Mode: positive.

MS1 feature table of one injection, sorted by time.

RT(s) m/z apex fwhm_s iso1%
620 1408.661 1.5e1 3 -
620 158.006 1.2e1 4 -
620 781.284 1.1e1 5 -
620 830.218 1.1e1 3 -
621 701.351 5.9e1 6 52
621 368.648 3.0e1 7 -
621 262.233 2.7e1 4 -
621 102.096 1.5e1 4 -
621 243.214 3.6e1 5 -
621 1044.025 2.1e1 3 -
621 112.965 1.6e1 3 -
622 615.294 2.2e1 6 -
622 366.652 4.4e1 9 -
622 111.524 1.6e1 3 -
622 140.995 1.5e1 4 -
624 115.966 2.2e1 12 -
625 155.004 2.6e1 5 -
625 143.967 2.0e1 5 -
625 112.516 9.1e0 5 -
625 113.963 5.1e1 6 -
625 128.957 3.1e1 10 -
625 182.984 2.3e1 4 -
626 102.094 1.2e1 3 -
626 100.013 1.1e1 7 -
627 111.521 1.9e1 13 -
627 241.889 1.8e1 9 -
627 113.016 1.2e1 4 -
627 111.987 1.9e1 4 -
627 213.152 1.4e1 5 -
627 243.885 1.0e1 4 -
628 158.008 1.7e1 5 -
629 617.247 2.0e1 6 -
629 412.208 1.7e1 7 -
629 335.259 3.6e1 4 -
629 540.319 1.4e1 5 -
629 545.283 1.0e1 3 -
630 452.255 2.8e1 5 -
630 128.953 2.3e1 6 -
630 201.019 1.6e1 4 -
630 185.993 1.2e1 5 -
630 182.982 1.9e1 4 -
631 492.281 4.6e1 8 -
631 143.964 2.3e1 6 -
631 240.106 1.5e1 4 -
631 140.997 1.4e1 5 -
632 521.279 4.3e1 4 -
634 426.272 1.7e1 4 -
634 701.350 4.9e1 8 -
634 733.298 3.1e1 7 -
634 186.963 2.1e1 5 -
635 705.343 6.3e1 8 63
635 704.342 4.6e1 6 57
635 515.326 4.3e1 7 -
635 677.386 3.1e1 6 -
635 241.884 1.9e1 4 -
635 358.163 1.6e1 6 -
635 185.984 1.1e1 5 -
635 704.333 5.3e1 4 -
635 366.152 3.3e1 6 54
635 293.218 1.8e1 8 -
635 660.367 1.5e1 3 -
635 100.012 1.1e1 6 -
635 365.648 1.0e1 3 -
636 497.323 4.9e1 6 -
636 706.335 4.4e1 7 42
636 368.150 3.8e1 5 -
636 286.128 2.0e1 6 -
636 633.307 1.0e1 5 -
636 497.315 4.5e1 7 -
636 112.520 1.5e1 10 -
636 780.313 9.1e0 4 -
637 243.214 2.0e1 5 -
637 649.213 1.3e1 7 -
637 741.271 9.3e0 5 -
638 336.273 3.8e1 4 -
638 696.408 3.1e1 4 -
638 368.647 1.5e1 7 -
638 648.198 1.3e1 4 -
638 158.964 5.5e1 7 -
638 468.312 3.0e1 6 -
638 577.279 2.8e1 8 -
638 169.975 1.1e1 5 -
638 100.016 9.1e0 7 -
639 279.243 9.1e0 5 -
639 595.287 5.4e1 6 -
639 128.955 3.3e1 9 -
639 617.268 1.9e1 5 -
640 184.993 2.2e1 5 -
641 468.320 2.5e1 2 -
641 186.968 3.6e1 5 -
641 115.968 2.0e1 3 -
641 113.017 1.4e1 7 -
641 102.093 1.2e1 9 -
642 159.970 1.0e1 3 -
642 184.988 2.3e1 9 -
643 578.274 1.0e1 4 -
643 186.960 2.6e1 4 -
643 452.251 1.7e1 5 -
644 169.987 9.2e0 6 -
644 492.282 2.6e1 7 -
646 143.966 2.4e1 8 -
647 143.962 2.5e1 14 -
647 241.888 1.9e1 7 -
647 111.981 1.7e1 8 -
648 155.003 2.1e1 7 -
648 100.510 3.9e1 43 -
648 117.958 1.5e1 3 -
649 139.992 3.8e1 14 -
649 128.957 3.2e1 4 -
649 115.966 2.5e1 20 -
649 165.987 1.0e1 7 -
650 110.020 3.4e1 58 -
650 145.930 1.0e1 4 -
650 100.012 1.3e1 6 -
650 114.976 1.0e1 5 -
651 130.973 2.6e1 4 -
651 112.964 1.4e1 9 -
651 201.012 1.8e1 15 -
652 186.967 3.8e1 3 -
653 112.521 1.9e1 5 -
653 101.074 1.1e1 4 -
654 111.522 2.5e1 19 -
655 128.956 2.9e1 15 -
655 182.984 2.5e1 6 -
656 155.004 3.2e1 5 -
657 187.583 9.1e0 3 -
657 233.152 1.1e1 4 -
658 349.145 1.1e1 5 -
658 348.150 2.6e1 3 -
658 259.210 1.3e1 5 -
658 100.016 1.0e1 6 -
658 102.097 9.8e0 7 -
660 111.521 2.8e1 8 -
660 330.136 1.4e1 6 -
660 243.899 1.1e1 5 -
660 186.969 3.4e1 4 -
660 112.521 1.4e1 6 -
660 101.075 1.1e1 6 -
661 158.963 4.9e1 4 -
661 335.133 1.2e1 3 -
662 241.889 2.7e1 7 -
662 141.000 1.6e1 7 -
663 577.293 2.1e1 8 -
663 139.988 3.5e1 7 -
663 102.092 1.0e1 7 -
664 158.006 1.6e1 12 -
664 113.017 1.5e1 9 -
664 101.009 9.1e0 3 -
664 494.319 1.6e1 5 -
665 111.523 2.2e1 13 -
665 732.292 2.0e1 5 -
665 368.169 1.9e1 6 -
665 499.345 1.7e1 5 -
665 696.427 2.3e1 5 -
666 355.282 2.2e1 5 -
666 112.518 1.5e1 7 -
667 113.967 5.8e1 26 -
667 130.970 2.9e1 7 -
667 201.015 1.3e1 7 -
667 117.962 1.3e1 7 -
668 661.396 1.4e1 5 -
668 159.975 9.1e0 5 -
669 527.249 4.9e1 4 -
669 558.178 4.6e1 9 -
669 158.965 5.9e1 47 -
669 421.173 1.3e1 5 -
670 559.175 3.4e1 9 -
670 139.993 2.8e1 6 -
670 470.246 1.6e1 4 -
670 229.050 1.2e1 4 -
670 559.185 4.1e1 5 -
670 1009.513 3.2e1 4 -
670 115.967 2.4e1 15 -
671 165.987 1.1e1 5 -
672 469.133 2.6e1 6 -
673 983.565 2.2e1 6 -
673 113.017 1.7e1 11 -
673 413.214 1.6e1 5 -
673 577.209 1.4e1 5 -
673 561.186 2.2e1 4 -
674 112.965 9.7e0 6 -
675 139.989 3.2e1 11 -
675 619.269 3.1e1 5 -
675 534.217 1.6e1 5 -
675 117.961 1.0e1 6 -
675 412.218 3.4e1 7 -
675 184.079 1.5e1 4 -
676 287.634 3.6e1 8 -
676 542.327 3.5e1 7 -
676 240.108 3.5e1 2 -
676 412.212 4.5e1 5 -
677 165.990 1.3e1 7 -
677 128.955 2.1e1 8 -
677 154.999 2.0e1 5 -
677 278.624 1.6e1 4 -
678 620.274 2.5e1 5 -
678 524.765 1.0e1 5 -
678 102.093 1.0e1 8 -
679 561.280 5.3e1 9 -
679 111.520 2.3e1 9 -
679 597.316 2.3e1 7 -
679 287.137 1.5e1 6 -
679 604.228 1.1e1 4 -
680 560.387 4.1e1 7 -
680 637.219 3.7e1 10 -
680 201.011 1.4e1 7 -
680 532.358 5.9e1 6 -
680 560.378 4.2e1 6 -
681 632.197 5.8e1 8 -
681 141.000 1.6e1 6 -
681 154.987 1.6e1 5 -
681 596.313 4.8e1 5 -
681 568.243 4.3e1 7 -
681 601.272 2.7e1 5 -
681 634.218 2.5e1 4 -
681 696.435 1.3e1 4 -
682 336.273 2.0e1 4 -
682 638.218 1.2e1 9 -
682 335.264 5.2e1 7 -
682 562.273 1.8e1 3 -
683 701.391 1.3e1 7 -
683 229.148 1.3e1 2 -
683 184.988 2.6e1 8 -
683 115.968 2.5e1 8 -
684 113.967 5.0e1 28 -
684 140.997 1.9e1 6 -
684 337.278 4.8e1 6 -
685 112.519 1.8e1 9 -
685 112.962 1.4e1 3 -
685 140.957 9.1e0 5 -
685 440.360 1.1e1 6 -
685 111.985 9.3e0 4 -
688 578.245 1.0e1 3 -
689 184.991 2.2e1 8 -
689 101.073 1.4e1 8 -
689 128.953 2.0e1 2 -
690 548.299 1.2e1 3 -
690 101.510 9.1e0 7 -
691 619.262 2.1e1 4 -
691 469.132 1.9e1 4 -
691 410.197 1.0e1 4 -
692 489.266 6.2e1 7 -
692 488.261 3.6e1 6 -
692 561.197 3.5e1 7 -
692 412.217 2.1e1 6 -
692 481.178 1.1e1 5 -
692 302.982 1.0e1 6 -
692 489.259 6.1e1 5 -
692 505.257 3.5e1 6 -
692 563.198 2.8e1 5 -
692 1013.550 1.7e1 5 -
692 140.995 1.7e1 3 -
692 1011.543 1.4e1 7 -
692 240.102 1.4e1 4 -
692 546.778 9.6e0 5 -
693 452.250 3.6e1 9 -
693 471.260 3.3e1 6 -
693 113.017 1.6e1 13 -
693 541.765 1.3e1 4 -
693 553.294 1.0e1 4 -
693 130.972 1.7e1 8 -
694 229.056 1.2e1 4 -
694 533.347 2.5e1 4 -
694 182.985 1.9e1 4 -
694 287.130 1.0e1 4 -
695 538.305 5.3e1 9 -
695 287.632 1.8e1 4 50
695 423.288 1.4e1 2 -
695 540.253 1.4e1 5 -
695 201.012 1.4e1 8 -
695 576.248 1.1e1 3 -
696 569.246 3.0e1 7 -
696 561.392 2.1e1 2 -
696 145.960 1.4e1 6 -
696 544.286 1.3e1 4 -
696 158.002 1.2e1 4 -
696 568.237 4.7e1 5 -
696 572.239 1.2e1 7 -
696 117.967 1.1e1 4 -
696 596.297 1.0e1 6 -
697 497.322 3.0e1 5 -
697 286.125 1.8e1 2 -
697 580.291 2.5e1 9 -
697 182.980 2.3e1 5 -
699 143.965 3.0e1 13 -
699 571.231 1.3e1 4 -
699 100.015 1.3e1 12 -
700 139.990 4.1e1 9 -
700 141.001 1.8e1 4 -
700 185.986 1.3e1 3 -
701 113.020 1.2e1 11 -
702 139.993 2.9e1 8 -
702 635.209 1.7e1 3 -
702 598.310 3.1e1 8 -
703 619.287 2.2e1 6 -
704 143.961 3.0e1 11 -
704 651.226 2.1e1 9 -
704 144.985 1.2e1 5 -
704 652.238 1.1e1 6 -
705 650.220 2.0e1 4 -
705 366.373 1.9e1 8 -
705 111.982 1.1e1 5 -
705 338.284 3.8e1 9 -
706 241.893 1.9e1 10 -
706 102.094 1.2e1 23 -
706 112.963 1.0e1 5 -
706 156.994 1.0e1 5 -
707 111.520 3.2e1 5 -
708 115.968 2.3e1 2 -
708 130.006 9.3e0 4 -
708 184.993 2.6e1 5 -
709 523.280 2.2e1 7 -
710 143.964 3.5e1 6 -
710 140.999 2.7e1 5 -
712 139.989 4.3e1 13 -
712 130.968 1.9e1 14 -
713 117.961 1.2e1 5 -
713 101.012 1.3e1 6 -
714 489.262 5.4e1 4 -
715 241.891 2.0e1 2 -
715 159.978 1.0e1 5 -
716 112.519 2.6e1 10 -
716 113.017 2.1e1 24 -
717 616.463 3.7e1 5 -
717 415.227 3.7e1 9 -
717 261.230 2.8e1 10 -
717 145.954 2.1e1 3 -
718 158.966 4.1e1 6 -
718 616.478 3.0e1 5 -
718 555.415 1.5e1 7 -
718 143.965 2.8e1 4 -
719 154.999 2.6e1 8 -
719 140.995 1.8e1 7 -
719 201.008 1.2e1 7 -
719 512.412 3.4e1 5 -
719 577.393 2.1e1 7 -
720 586.463 1.4e1 4 -
720 491.177 1.3e1 3 -
720 117.967 1.2e1 5 -
720 530.447 1.2e1 5 -
720 128.953 1.9e1 5 -
721 113.966 5.0e1 14 -
721 511.391 2.8e1 5 -
721 556.444 1.9e1 5 -
721 247.234 1.7e1 3 -
722 371.291 2.9e1 5 -
722 499.405 2.3e1 9 -
722 482.418 1.3e1 5 -
722 277.220 1.1e1 6 -
722 512.419 4.1e1 7 -
722 455.375 4.1e1 6 -
722 241.893 1.9e1 7 -
723 438.384 2.1e1 10 -
723 130.968 1.6e1 8 -
723 352.311 5.6e1 8 -
724 102.092 1.2e1 9 -
725 459.339 3.6e1 8 -
725 469.394 2.9e1 4 -
725 115.968 2.9e1 17 -
725 140.996 2.5e1 5 -
725 165.989 1.3e1 6 -
725 117.962 1.3e1 3 -
725 425.363 3.5e1 3 -
725 101.510 1.1e1 7 -
726 184.987 4.2e1 8 -
726 125.968 1.1e1 5 -
726 223.994 9.6e0 5 -
726 415.311 6.0e1 6 32
726 113.968 4.3e1 5 -
727 372.288 1.3e1 3 -
729 371.283 5.4e1 15 -
729 349.303 5.2e1 9 -
729 393.330 3.9e1 11 -
729 243.889 1.5e1 4 -
729 620.456 1.4e1 3 -
729 158.004 1.2e1 5 -
729 140.998 2.5e1 4 -
730 350.322 3.2e1 9 -
730 115.966 2.6e1 4 -
730 128.953 1.9e1 6 -
731 598.267 1.2e1 3 -
731 182.971 3.1e1 4 -
731 297.147 1.3e1 8 -
733 100.014 1.4e1 6 -
733 579.295 4.7e1 9 -
733 394.360 3.1e1 3 -
733 393.322 2.6e1 3 -
733 459.343 2.2e1 6 -
734 415.309 4.3e1 3 -
734 100.010 1.6e1 9 -
734 296.148 1.1e1 6 -
734 488.358 2.7e1 4 -
734 186.960 1.8e1 4 -
734 240.108 1.6e1 3 -
734 130.966 1.3e1 6 -
734 516.398 1.3e1 4 -
735 139.987 4.6e1 4 -
735 493.327 2.4e1 4 -
735 472.368 2.2e1 4 -
735 458.352 2.2e1 5 -
